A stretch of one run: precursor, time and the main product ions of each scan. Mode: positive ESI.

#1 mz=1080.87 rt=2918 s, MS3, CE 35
mz_values: [838.377, 847.472, 863.612, 903.619, 943.810, 973.670, 1004.767, 1010.982, 1011.842, 1031.499, 1037.380, 1043.196, 1063.539, 1065.599]
intensity_values: [23, 27, 59, 33, 41, 35, 44, 100, 27, 32, 30, 41, 34, 80]

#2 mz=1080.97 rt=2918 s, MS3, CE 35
mz_values: [909.249, 943.736, 958.962, 973.949, 980.788, 1000.266, 1001.469, 1005.182, 1010.896, 1031.874, 1043.320, 1045.502, 1060.138, 1065.724]
intensity_values: [59, 26, 22, 31, 26, 36, 35, 93, 100, 24, 70, 22, 31, 50]

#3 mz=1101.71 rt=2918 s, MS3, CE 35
mz_values: [442.146, 645.311, 691.782, 774.109, 1004.352, 1010.501, 1018.950, 1032.031, 1032.732, 1049.236, 1060.772, 1065.027, 1065.734, 1080.884]
intensity_values: [16, 10, 7, 10, 9, 6, 9, 73, 11, 13, 45, 100, 12, 16]

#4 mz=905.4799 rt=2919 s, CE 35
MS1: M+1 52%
mz_values: [491.340, 570.287, 735.433, 740.497]
intensity_values: [15, 6, 100, 28]

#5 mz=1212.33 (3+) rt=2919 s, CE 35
mz_values: [1867.061, 1885.158, 1925.710, 1939.115, 1945.624, 1947.862, 1978.455, 1979.474, 1981.872, 1983.568, 1990.593, 1993.259, 1998.460, 1999.274]
intensity_values: [22, 43, 18, 44, 19, 21, 19, 41, 29, 55, 28, 98, 100, 17]

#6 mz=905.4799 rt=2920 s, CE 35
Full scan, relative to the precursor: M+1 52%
mz_values: [491.315, 492.314, 570.338, 735.415, 736.374, 740.387, 741.483]
intensity_values: [19, 8, 6, 100, 94, 31, 25]

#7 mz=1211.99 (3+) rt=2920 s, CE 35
mz_values: [1290.803, 1915.661, 1920.926, 1921.936, 1927.254, 1949.677, 1963.266, 1976.087, 1978.164, 1979.388, 1981.473, 1983.977, 1994.940, 1997.656]
intensity_values: [7, 10, 7, 19, 12, 11, 28, 14, 7, 9, 12, 15, 52, 100]

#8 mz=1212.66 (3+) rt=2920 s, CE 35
mz_values: [827.393, 888.288, 1354.555, 1395.103, 1403.669, 1404.298, 1695.258, 1857.432, 1858.093, 1905.784, 1957.927, 1985.826, 1990.595, 1997.647]
intensity_values: [21, 27, 18, 21, 27, 100, 71, 15, 26, 16, 57, 33, 15, 42]

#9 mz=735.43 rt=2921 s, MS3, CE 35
mz_values: [226.977, 326.237, 425.264, 453.273, 471.268, 491.275, 542.278, 570.374, 638.455, 717.367]
intensity_values: [8, 31, 10, 8, 12, 100, 12, 88, 5, 6]

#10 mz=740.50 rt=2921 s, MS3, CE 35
mz_values: [326.074, 425.318, 453.084, 471.342, 478.330, 496.386, 514.425, 552.386, 570.371, 623.399, 641.465, 669.553, 712.464, 722.429]
intensity_values: [16, 34, 28, 38, 16, 46, 31, 21, 42, 29, 27, 26, 100, 97]

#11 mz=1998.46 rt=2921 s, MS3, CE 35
mz_values: [1917.888, 1952.896, 1956.857, 1960.746, 1962.746, 1963.995, 1975.175, 1980.845, 1982.185, 1985.919, 1988.009, 1989.808, 1991.385, 1992.521]
intensity_values: [26, 100, 17, 37, 67, 21, 25, 16, 19, 54, 51, 34, 18, 17]

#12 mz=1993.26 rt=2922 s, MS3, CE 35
mz_values: [1859.482, 1895.307, 1901.088, 1920.932, 1924.625, 1936.693, 1940.200, 1949.885, 1952.645, 1955.993, 1961.462, 1986.270, 1989.222, 1993.242]
intensity_values: [8, 11, 18, 20, 17, 17, 80, 10, 8, 36, 17, 15, 13, 100]

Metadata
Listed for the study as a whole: food metagenome, blank sample
Mass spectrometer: LTQ-FT (Thermo Fisher Scientific)
Run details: organism: food metagenome; food: Yogurt
Study: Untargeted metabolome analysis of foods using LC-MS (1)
